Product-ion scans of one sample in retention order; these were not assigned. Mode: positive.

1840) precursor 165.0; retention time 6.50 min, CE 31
Peak m/z | relative abundance
----- | -----
133.0 | 999
132.0 | 516
134.0 | 284
118.0 | 109
149.9 | 34
135.0 | 20

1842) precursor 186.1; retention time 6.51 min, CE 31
Peak m/z | relative abundance
----- | -----
167.1 | 999
110.0 | 775
169.0 | 588
170.0 | 562
168.1 | 332
154.0 | 292
157.1 | 275
143.1 | 247
139.1 | 201
153.2 | 141
141.1 | 130
149.1 | 115
140.2 | 96
123.2 | 95

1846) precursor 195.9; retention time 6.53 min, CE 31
Peak m/z | relative abundance
----- | -----
164.1 | 999

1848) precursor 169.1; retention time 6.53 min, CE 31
Peak m/z | relative abundance
----- | -----
151.1 | 999
141.1 | 678
136.9 | 569
150.3 | 259
123.2 | 183
152.1 | 98
107.2 | 82
140.1 | 67
125.1 | 64
109.2 | 58
149.0 | 50
124.1 | 32
133.1 | 27
154.9 | 26

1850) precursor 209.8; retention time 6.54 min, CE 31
Peak m/z | relative abundance
----- | -----
177.9 | 999
164.0 | 64
163.1 | 37
167.1 | 33
139.1 | 31
191.0 | 22
195.7 | 21

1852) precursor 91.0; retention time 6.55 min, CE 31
Peak m/z | relative abundance
----- | -----
72.2 | 999
73.2 | 954
79.0 | 141
63.1 | 110
62.0 | 90
60.0 | 65
61.1 | 29

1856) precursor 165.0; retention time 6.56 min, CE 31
Peak m/z | relative abundance
----- | -----
133.0 | 999
132.0 | 506
133.9 | 285
118.0 | 115
150.0 | 26
135.0 | 21

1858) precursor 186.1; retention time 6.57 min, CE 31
Peak m/z | relative abundance
----- | -----
167.1 | 999
110.1 | 848
169.1 | 701
170.0 | 647
168.3 | 392
157.1 | 269
154.0 | 223
143.0 | 186
139.1 | 184
140.2 | 120
123.2 | 113
149.2 | 109
155.0 | 107
141.0 | 101

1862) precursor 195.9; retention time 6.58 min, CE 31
Peak m/z | relative abundance
----- | -----
164.0 | 999

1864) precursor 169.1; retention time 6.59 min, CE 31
Peak m/z | relative abundance
----- | -----
151.1 | 999
141.1 | 649
137.0 | 377
150.3 | 238
123.1 | 211
152.1 | 100
140.3 | 73
107.2 | 59
148.9 | 57
109.3 | 51
125.1 | 47
95.1 | 31
122.5 | 30
133.2 | 26

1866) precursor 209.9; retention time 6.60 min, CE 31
Peak m/z | relative abundance
----- | -----
177.9 | 999
164.0 | 52
163.0 | 30
167.1 | 28
139.1 | 27
195.7 | 21

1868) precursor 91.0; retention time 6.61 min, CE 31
Peak m/z | relative abundance
----- | -----
72.1 | 999
61.9 | 723
73.2 | 388
59.0 | 281
60.2 | 162
79.1 | 79

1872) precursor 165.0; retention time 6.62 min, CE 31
Peak m/z | relative abundance
----- | -----
133.0 | 999
132.0 | 624
134.0 | 371
118.0 | 137
149.9 | 34
150.9 | 25
147.1 | 24
135.0 | 22

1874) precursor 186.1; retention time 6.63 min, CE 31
Peak m/z | relative abundance
----- | -----
167.1 | 999
170.1 | 835
110.1 | 734
169.0 | 667
168.2 | 440
143.0 | 226
157.1 | 219
139.2 | 218
154.0 | 159
123.1 | 155
141.1 | 116
120.1 | 115
149.2 | 113
158.1 | 103

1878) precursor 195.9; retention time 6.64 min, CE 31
Peak m/z | relative abundance
----- | -----
164.0 | 999

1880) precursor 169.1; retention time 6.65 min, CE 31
Peak m/z | relative abundance
----- | -----
151.1 | 999
141.1 | 645
137.0 | 262
123.1 | 176
150.2 | 168
152.1 | 67
140.3 | 62
107.1 | 62
109.2 | 53
149.0 | 51
125.0 | 46
95.1 | 28
124.1 | 27
136.1 | 23

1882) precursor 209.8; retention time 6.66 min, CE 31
Peak m/z | relative abundance
----- | -----
177.9 | 999
164.0 | 53
163.1 | 42
167.1 | 31
139.2 | 30

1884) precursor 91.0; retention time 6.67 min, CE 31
Peak m/z | relative abundance
----- | -----
72.2 | 999
73.2 | 434
61.3 | 132
63.2 | 95
62.1 | 71
79.0 | 46
59.2 | 37

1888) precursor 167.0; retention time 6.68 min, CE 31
Peak m/z | relative abundance
----- | -----
135.0 | 999
149.0 | 416
120.1 | 323
121.1 | 195
139.1 | 116
123.0 | 111
134.1 | 87
138.1 | 69
107.1 | 63
148.0 | 50
125.1 | 47
153.0 | 46
105.0 | 37
150.2 | 36

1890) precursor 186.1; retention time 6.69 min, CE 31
Peak m/z | relative abundance
----- | -----
167.1 | 999
170.0 | 814
169.1 | 683
110.1 | 614
168.3 | 369
157.1 | 210
142.9 | 208
139.1 | 208
120.1 | 131
154.0 | 125
153.1 | 121
123.2 | 104
95.1 | 99
149.1 | 96

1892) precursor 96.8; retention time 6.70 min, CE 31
Peak m/z | relative abundance
----- | -----
79.0 | 999
69.1 | 140
55.2 | 54

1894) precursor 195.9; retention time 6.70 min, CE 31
Peak m/z | relative abundance
----- | -----
163.9 | 999

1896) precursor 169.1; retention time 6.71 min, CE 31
Peak m/z | relative abundance
----- | -----
151.1 | 999
141.1 | 605
150.3 | 225
137.0 | 200
123.1 | 187
152.1 | 80
107.2 | 68
109.1 | 56
140.2 | 56
149.0 | 56
125.1 | 32
133.1 | 27
122.4 | 24
95.2 | 21

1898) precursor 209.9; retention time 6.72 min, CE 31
Peak m/z | relative abundance
----- | -----
177.9 | 999
164.0 | 56
139.2 | 33
163.1 | 33
167.1 | 28

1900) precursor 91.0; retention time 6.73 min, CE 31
Peak m/z | relative abundance
----- | -----
73.2 | 999
72.0 | 184
61.9 | 114
61.0 | 56
79.2 | 39
59.1 | 36
62.7 | 33

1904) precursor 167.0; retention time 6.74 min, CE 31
Peak m/z | relative abundance
----- | -----
135.0 | 999
149.0 | 700
120.1 | 666
121.2 | 347
139.2 | 219
123.2 | 174
134.0 | 135
148.2 | 120
107.1 | 109
138.1 | 104
125.2 | 85
105.1 | 58
136.0 | 55
111.1 | 40

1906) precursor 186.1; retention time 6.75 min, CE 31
Peak m/z | relative abundance
----- | -----
170.0 | 999
167.1 | 853
169.1 | 774
110.0 | 571
168.3 | 385
157.1 | 194
139.1 | 183
143.0 | 175
123.2 | 144
120.1 | 126
151.2 | 125
153.2 | 115
104.2 | 104
140.0 | 85

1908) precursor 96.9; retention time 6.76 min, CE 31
Peak m/z | relative abundance
----- | -----
79.0 | 999
55.1 | 103
69.0 | 70
97.3 | 23

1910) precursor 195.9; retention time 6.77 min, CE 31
Peak m/z | relative abundance
----- | -----
164.0 | 999
178.0 | 21

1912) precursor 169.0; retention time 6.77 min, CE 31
Peak m/z | relative abundance
----- | -----
151.1 | 999
141.1 | 637
150.2 | 225
123.1 | 158
137.0 | 113
140.3 | 74
107.1 | 72
152.2 | 63
109.2 | 55
148.9 | 40
127.1 | 30
133.2 | 27
122.1 | 27
95.2 | 23

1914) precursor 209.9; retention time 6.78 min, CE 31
Peak m/z | relative abundance
----- | -----
178.0 | 999
164.0 | 58
139.0 | 34
167.1 | 31
163.0 | 31
192.0 | 21

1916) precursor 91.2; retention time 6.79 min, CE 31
Peak m/z | relative abundance
----- | -----
73.1 | 999
59.2 | 118
74.1 | 49
79.2 | 42
91.1 | 41
75.1 | 24

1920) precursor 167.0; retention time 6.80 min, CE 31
Peak m/z | relative abundance
----- | -----
120.1 | 999
149.0 | 962
134.9 | 789
121.1 | 516
139.1 | 352
123.1 | 217
133.9 | 215
138.2 | 148
125.1 | 129
148.1 | 120
107.2 | 107
105.1 | 92
136.0 | 86
150.1 | 79

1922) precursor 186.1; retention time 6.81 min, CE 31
Peak m/z | relative abundance
----- | -----
170.0 | 999
167.1 | 882
169.1 | 817
110.1 | 566
168.2 | 403
139.1 | 229
157.1 | 213
143.1 | 182
123.1 | 148
120.0 | 139
151.1 | 131
95.1 | 125
152.9 | 120
104.1 | 105

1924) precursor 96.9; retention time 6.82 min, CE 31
Peak m/z | relative abundance
----- | -----
79.0 | 999
55.2 | 75
69.1 | 61

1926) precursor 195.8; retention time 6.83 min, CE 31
Peak m/z | relative abundance
----- | -----
163.9 | 999
178.0 | 48
177.1 | 36

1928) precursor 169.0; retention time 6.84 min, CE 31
Peak m/z | relative abundance
----- | -----
151.1 | 999
141.1 | 637
123.0 | 196
150.1 | 156
137.0 | 94
140.2 | 68
107.1 | 68
152.2 | 64
109.1 | 50
149.0 | 41
133.1 | 33
95.2 | 23
125.1 | 22

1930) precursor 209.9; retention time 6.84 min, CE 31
Peak m/z | relative abundance
----- | -----
177.9 | 999
164.0 | 66
162.9 | 57
167.1 | 48
139.1 | 47
192.0 | 33
191.1 | 27
180.0 | 21
195.7 | 20

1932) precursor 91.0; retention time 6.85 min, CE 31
Peak m/z | relative abundance
----- | -----
73.2 | 999
72.1 | 367
75.2 | 55
62.3 | 45

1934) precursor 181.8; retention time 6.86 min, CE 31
Peak m/z | relative abundance
----- | -----
134.1 | 999
149.0 | 690
135.1 | 422
133.1 | 420
163.2 | 158
164.0 | 130
136.1 | 60
150.0 | 44
153.1 | 30
162.0 | 29
140.2 | 25
161.0 | 22
154.1 | 21

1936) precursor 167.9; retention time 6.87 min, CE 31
Peak m/z | relative abundance
----- | -----
150.0 | 999
149.2 | 412
121.1 | 292
139.1 | 236
134.9 | 230
140.2 | 188
151.1 | 153
123.1 | 120
125.2 | 104
122.2 | 89
107.1 | 78
109.1 | 46
105.1 | 45
148.5 | 40

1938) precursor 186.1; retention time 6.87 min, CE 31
Peak m/z | relative abundance
----- | -----
170.0 | 999
169.1 | 733
167.1 | 727
110.1 | 469
168.2 | 278
139.1 | 199
143.0 | 194
157.1 | 177
123.2 | 162
120.1 | 135
104.1 | 124
95.1 | 109
151.1 | 96
77.0 | 75

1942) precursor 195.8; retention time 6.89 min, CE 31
Peak m/z | relative abundance
----- | -----
164.0 | 999
163.1 | 141
178.0 | 122
177.1 | 99
149.1 | 45
152.0 | 36
167.2 | 32
179.1 | 25
151.0 | 24
150.3 | 20

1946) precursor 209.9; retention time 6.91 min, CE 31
Peak m/z | relative abundance
----- | -----
177.9 | 999
163.1 | 78
139.1 | 62
167.2 | 60
192.0 | 52
164.1 | 51
191.1 | 30

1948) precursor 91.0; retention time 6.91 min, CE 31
Peak m/z | relative abundance
----- | -----
73.2 | 999
72.2 | 166
62.0 | 30
78.8 | 23

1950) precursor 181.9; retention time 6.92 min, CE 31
Peak m/z | relative abundance
----- | -----
134.1 | 999
133.2 | 517
135.1 | 418
149.0 | 248
164.0 | 186
163.3 | 174
136.2 | 61
162.0 | 35
150.1 | 33
140.2 | 29
153.1 | 26
160.9 | 24
154.1 | 20

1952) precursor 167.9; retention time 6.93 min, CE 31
Peak m/z | relative abundance
----- | -----
150.0 | 999
149.2 | 447
121.1 | 274
139.1 | 226
140.2 | 189
151.1 | 142
123.1 | 131
125.2 | 97
107.0 | 96
135.0 | 86
122.2 | 71
105.1 | 39
111.2 | 38
109.1 | 36

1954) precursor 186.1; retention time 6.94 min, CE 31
Peak m/z | relative abundance
----- | -----
170.0 | 999
169.1 | 843
167.1 | 763
110.1 | 480
168.2 | 343
142.8 | 256
157.1 | 177
139.1 | 167
123.2 | 129
120.0 | 129
151.2 | 129
104.1 | 117
95.1 | 114
140.1 | 67

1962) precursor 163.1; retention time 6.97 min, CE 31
Peak m/z | relative abundance
----- | -----
107.1 | 999
131.9 | 711
133.9 | 451
146.0 | 433
89.1 | 280
145.1 | 263
118.0 | 175
117.1 | 146
119.0 | 144
135.0 | 107
131.2 | 74
101.2 | 53
105.1 | 52
147.1 | 48

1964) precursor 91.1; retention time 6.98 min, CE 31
Peak m/z | relative abundance
----- | -----
73.2 | 999
72.2 | 65

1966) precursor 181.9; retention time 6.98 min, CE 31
Peak m/z | relative abundance
----- | -----
134.1 | 999
133.1 | 500
135.1 | 422
163.9 | 350
163.1 | 136
149.0 | 110
136.1 | 63
153.1 | 34
162.0 | 33
165.0 | 23
161.1 | 21
140.1 | 21
123.2 | 21

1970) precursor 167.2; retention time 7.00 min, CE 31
Peak m/z | relative abundance
----- | -----
149.1 | 999
120.1 | 748
121.2 | 619
139.0 | 503
123.1 | 269
150.1 | 200
125.1 | 191
138.1 | 175
148.1 | 165
105.1 | 134
135.0 | 118
107.1 | 95
124.1 | 83
109.1 | 70

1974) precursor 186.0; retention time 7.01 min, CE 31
Peak m/z | relative abundance
----- | -----
170.1 | 999
167.1 | 776
169.0 | 521
110.0 | 491
139.1 | 256
142.9 | 216
168.1 | 190
157.1 | 165
120.1 | 124
123.1 | 94
104.1 | 93
151.1 | 87
95.1 | 71
111.1 | 62

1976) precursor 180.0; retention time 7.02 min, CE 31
Peak m/z | relative abundance
----- | -----
133.1 | 999
163.0 | 885
151.0 | 825
134.1 | 707
162.0 | 703
161.2 | 320
135.1 | 197
146.9 | 136
152.1 | 121
132.2 | 103
150.2 | 69
105.0 | 65
137.1 | 57
145.1 | 56

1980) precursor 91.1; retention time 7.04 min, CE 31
Peak m/z | relative abundance
----- | -----
73.2 | 999
72.3 | 176
59.1 | 24

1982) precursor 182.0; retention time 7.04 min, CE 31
Peak m/z | relative abundance
----- | -----
134.1 | 999
164.0 | 466
133.1 | 456
135.1 | 381
163.3 | 171
136.1 | 71
149.0 | 45
162.0 | 33
165.1 | 27
139.1 | 25
154.1 | 25
153.0 | 25
140.1 | 22

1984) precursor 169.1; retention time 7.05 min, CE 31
Peak m/z | relative abundance
----- | -----
151.1 | 999
141.1 | 716
150.3 | 208
123.1 | 178
107.2 | 82
140.3 | 71
109.3 | 66
152.2 | 62
122.2 | 26
95.0 | 23
124.1 | 22

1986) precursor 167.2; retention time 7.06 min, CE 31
Peak m/z | relative abundance
----- | -----
149.0 | 999
120.0 | 645
121.2 | 560
139.1 | 489
123.1 | 217
125.2 | 176
150.1 | 162
148.0 | 150
138.1 | 147
107.2 | 123
105.1 | 86
135.1 | 59
140.1 | 53
124.1 | 52

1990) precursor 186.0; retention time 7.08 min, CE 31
Peak m/z | relative abundance
----- | -----
170.1 | 999
167.1 | 835
169.1 | 584
110.1 | 516
168.3 | 385
139.0 | 355
143.1 | 177
157.0 | 160
120.1 | 120
123.2 | 107
104.1 | 102
95.0 | 97
153.1 | 87
140.1 | 72

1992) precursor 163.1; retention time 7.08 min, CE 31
Peak m/z | relative abundance
----- | -----
107.1 | 999
146.0 | 477
89.1 | 296
145.0 | 199
132.0 | 145
117.1 | 131
144.0 | 95
119.0 | 92
134.0 | 75
101.1 | 70
135.0 | 64
136.0 | 53
121.1 | 38
118.1 | 37

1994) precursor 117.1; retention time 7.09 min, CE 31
Peak m/z | relative abundance
----- | -----
70.1 | 999
59.1 | 382
99.0 | 352
71.1 | 90
85.1 | 86
75.0 | 84
72.1 | 68
89.1 | 65
100.1 | 48
98.1 | 38
58.4 | 34
88.1 | 34
84.1 | 33
73.1 | 29

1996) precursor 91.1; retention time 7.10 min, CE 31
Peak m/z | relative abundance
----- | -----
73.2 | 999
72.0 | 42
91.1 | 29
75.2 | 20

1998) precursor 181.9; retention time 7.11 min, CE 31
Peak m/z | relative abundance
----- | -----
134.1 | 999
163.9 | 587
133.1 | 486
135.1 | 419
163.3 | 201
136.1 | 60
162.0 | 36
149.1 | 23
164.9 | 23
160.9 | 21
154.1 | 21
140.1 | 20

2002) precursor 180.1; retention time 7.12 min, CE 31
Peak m/z | relative abundance
----- | -----
134.1 | 999
163.1 | 976
133.1 | 855
162.1 | 701
150.9 | 570
161.1 | 307
135.1 | 249
152.1 | 133
132.3 | 107
147.0 | 41
145.0 | 41
105.0 | 39
148.1 | 31
138.2 | 28

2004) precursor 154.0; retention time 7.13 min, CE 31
Peak m/z | relative abundance
----- | -----
135.9 | 999
135.1 | 314
125.1 | 98
107.1 | 94
109.1 | 88
95.2 | 72
93.1 | 61
121.1 | 37
111.1 | 31
126.1 | 29
108.1 | 24

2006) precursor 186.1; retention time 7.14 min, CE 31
Peak m/z | relative abundance
----- | -----
170.0 | 999
167.1 | 682
169.1 | 576
110.1 | 444
168.3 | 347
142.9 | 209
139.1 | 159
157.1 | 153
120.1 | 145
123.2 | 132
95.1 | 96
104.1 | 93
151.2 | 81
77.1 | 67

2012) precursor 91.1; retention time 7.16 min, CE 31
Peak m/z | relative abundance
----- | -----
73.0 | 999
63.5 | 25

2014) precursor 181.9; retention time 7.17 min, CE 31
Peak m/z | relative abundance
----- | -----
134.1 | 999
163.9 | 618
133.1 | 442
135.1 | 435
163.2 | 135
136.2 | 67
162.0 | 27
153.2 | 27
105.2 | 20
123.1 | 20

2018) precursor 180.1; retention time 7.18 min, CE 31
Peak m/z | relative abundance
----- | -----
163.1 | 999
133.1 | 849
162.0 | 736
134.1 | 699
150.9 | 571
161.2 | 308
135.2 | 176
152.1 | 126
132.1 | 113
105.1 | 51
147.1 | 51
123.1 | 49
145.1 | 39
149.0 | 34

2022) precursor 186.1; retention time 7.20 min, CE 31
Peak m/z | relative abundance
----- | -----
170.0 | 999
167.1 | 508
169.1 | 458
110.1 | 348
168.2 | 244
142.9 | 197
139.1 | 157
157.1 | 150
120.0 | 121
95.1 | 104
104.1 | 92
123.2 | 83
151.2 | 65
145.9 | 50

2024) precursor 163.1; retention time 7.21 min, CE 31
Peak m/z | relative abundance
----- | -----
107.1 | 999
146.0 | 607
89.1 | 310
145.1 | 279
117.1 | 164
119.0 | 125
135.1 | 94
132.0 | 80
136.0 | 77
101.1 | 75
147.1 | 64
134.0 | 58
144.0 | 51
121.1 | 42

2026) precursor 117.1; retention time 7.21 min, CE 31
Peak m/z | relative abundance
----- | -----
70.1 | 999
59.1 | 577
99.1 | 313
71.2 | 104
75.1 | 91
85.2 | 82
89.1 | 65
72.1 | 63
58.2 | 55
98.2 | 54
88.1 | 47
84.2 | 40
100.1 | 40
73.1 | 39

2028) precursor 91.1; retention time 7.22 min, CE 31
Peak m/z | relative abundance
----- | -----
73.1 | 999

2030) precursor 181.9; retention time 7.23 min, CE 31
Peak m/z | relative abundance
----- | -----
134.1 | 999
163.9 | 776
133.2 | 464
135.1 | 439
163.2 | 159
136.2 | 66
162.0 | 31
160.9 | 22
105.1 | 22
154.2 | 20
153.0 | 20
123.2 | 20

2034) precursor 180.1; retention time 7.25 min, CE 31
Peak m/z | relative abundance
----- | -----
163.1 | 999
162.0 | 729
134.1 | 687
133.1 | 664
151.0 | 491
161.0 | 218
135.2 | 186
152.1 | 83
132.2 | 61
123.1 | 51
105.1 | 46
147.0 | 36
145.2 | 31
137.1 | 30

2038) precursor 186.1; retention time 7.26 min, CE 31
Peak m/z | relative abundance
----- | -----
170.0 | 999
167.1 | 598
169.1 | 596
110.1 | 375
168.3 | 320
142.9 | 204
139.1 | 161
120.0 | 140
157.1 | 130
104.1 | 99
95.1 | 89
123.2 | 88
140.1 | 70
151.2 | 68

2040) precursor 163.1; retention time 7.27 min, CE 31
Peak m/z | relative abundance
----- | -----
107.1 | 999
146.0 | 460
89.1 | 270
145.1 | 218
144.0 | 115
117.0 | 113
119.1 | 79
132.1 | 61
135.0 | 57
136.0 | 52
101.2 | 50
147.1 | 46
134.0 | 43
121.2 | 38

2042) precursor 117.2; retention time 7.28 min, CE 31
Peak m/z | relative abundance
----- | -----
70.1 | 999
59.1 | 682
99.1 | 300
71.2 | 104
75.0 | 96
89.1 | 94
85.0 | 94
98.0 | 65
72.1 | 59
100.2 | 35
88.1 | 34
87.1 | 33
73.0 | 27
84.2 | 24

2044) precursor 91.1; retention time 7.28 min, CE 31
Peak m/z | relative abundance
----- | -----
73.2 | 999
72.4 | 85
59.2 | 29

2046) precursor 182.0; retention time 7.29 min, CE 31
Peak m/z | relative abundance
----- | -----
134.1 | 999
164.0 | 607
133.1 | 473
135.1 | 369
163.3 | 190
136.1 | 56
162.0 | 40
123.0 | 23
105.1 | 23
140.1 | 22
165.0 | 22
154.1 | 20

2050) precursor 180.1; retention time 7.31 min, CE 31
Peak m/z | relative abundance
----- | -----
163.1 | 999
133.1 | 731
134.1 | 731
162.0 | 625
151.0 | 409
135.2 | 210
161.2 | 194
132.3 | 102
152.0 | 89
123.1 | 49
105.2 | 38
137.1 | 33
145.1 | 32
147.0 | 32

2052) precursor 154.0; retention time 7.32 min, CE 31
Peak m/z | relative abundance
----- | -----
136.0 | 999
135.0 | 301
109.2 | 93
125.1 | 89
107.1 | 73
95.2 | 55
93.1 | 48
121.1 | 33
108.1 | 30
111.2 | 26
126.1 | 22
137.1 | 21

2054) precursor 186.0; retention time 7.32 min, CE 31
Peak m/z | relative abundance
----- | -----
170.1 | 999
167.1 | 682
169.1 | 499
110.1 | 380
168.2 | 222
139.1 | 212
143.0 | 192
157.1 | 134
120.1 | 123
123.1 | 98
95.1 | 96
104.1 | 95
151.0 | 91
77.1 | 63

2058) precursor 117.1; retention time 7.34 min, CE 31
Peak m/z | relative abundance
----- | -----
70.1 | 999
59.1 | 694
99.1 | 331
71.1 | 112
75.2 | 104
85.2 | 71
98.2 | 59
72.2 | 58
89.1 | 58
88.1 | 42
84.2 | 41
100.1 | 30
73.1 | 28
58.2 | 27

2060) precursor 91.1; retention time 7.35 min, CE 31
Peak m/z | relative abundance
----- | -----
73.0 | 999
63.1 | 23

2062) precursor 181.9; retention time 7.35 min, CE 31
Peak m/z | relative abundance
----- | -----
134.1 | 999
164.0 | 521
133.1 | 472
135.1 | 409
163.3 | 207
136.2 | 58
162.1 | 41
161.0 | 27
149.1 | 27
123.1 | 23
154.1 | 22
165.0 | 20

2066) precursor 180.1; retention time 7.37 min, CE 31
Peak m/z | relative abundance
----- | -----
163.0 | 999
134.1 | 591
133.1 | 540
162.0 | 540
151.1 | 360
161.1 | 195
135.1 | 166
152.0 | 72
132.2 | 53
105.1 | 47
150.4 | 43
147.9 | 39
147.1 | 37
137.1 | 32

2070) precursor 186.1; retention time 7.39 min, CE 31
Peak m/z | relative abundance
----- | -----
170.1 | 999
167.1 | 503
169.1 | 480
110.1 | 321
168.2 | 225
142.9 | 190
139.1 | 157
120.0 | 124
157.1 | 123
104.0 | 108
95.1 | 93
123.2 | 88
77.1 | 75
151.1 | 56

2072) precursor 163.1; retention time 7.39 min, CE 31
Peak m/z | relative abundance
----- | -----
107.0 | 999
146.0 | 364
89.1 | 251
145.0 | 179
132.0 | 146
134.0 | 127
117.0 | 117
119.1 | 83
135.0 | 82
144.1 | 62
136.1 | 52
101.2 | 47
118.0 | 45
147.1 | 43

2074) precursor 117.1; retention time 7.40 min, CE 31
Peak m/z | relative abundance
----- | -----
70.1 | 999
59.1 | 540
99.1 | 300
85.0 | 120
75.0 | 88
71.1 | 85
89.1 | 56
98.0 | 56
100.1 | 49
72.1 | 48
84.1 | 41
58.2 | 40
88.1 | 40
74.1 | 31

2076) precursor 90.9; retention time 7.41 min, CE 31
Peak m/z | relative abundance
----- | -----
73.1 | 999
72.4 | 175
62.1 | 55
59.0 | 24

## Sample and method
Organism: Rattus norvegicus
Mass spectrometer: Thermo Q Exactive Orbitrap
Material: brain tissue
Method: positive mode, reversed phase C18-PFP
This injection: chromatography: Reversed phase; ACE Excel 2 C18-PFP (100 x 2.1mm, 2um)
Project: Cocaine administration and withdrawal
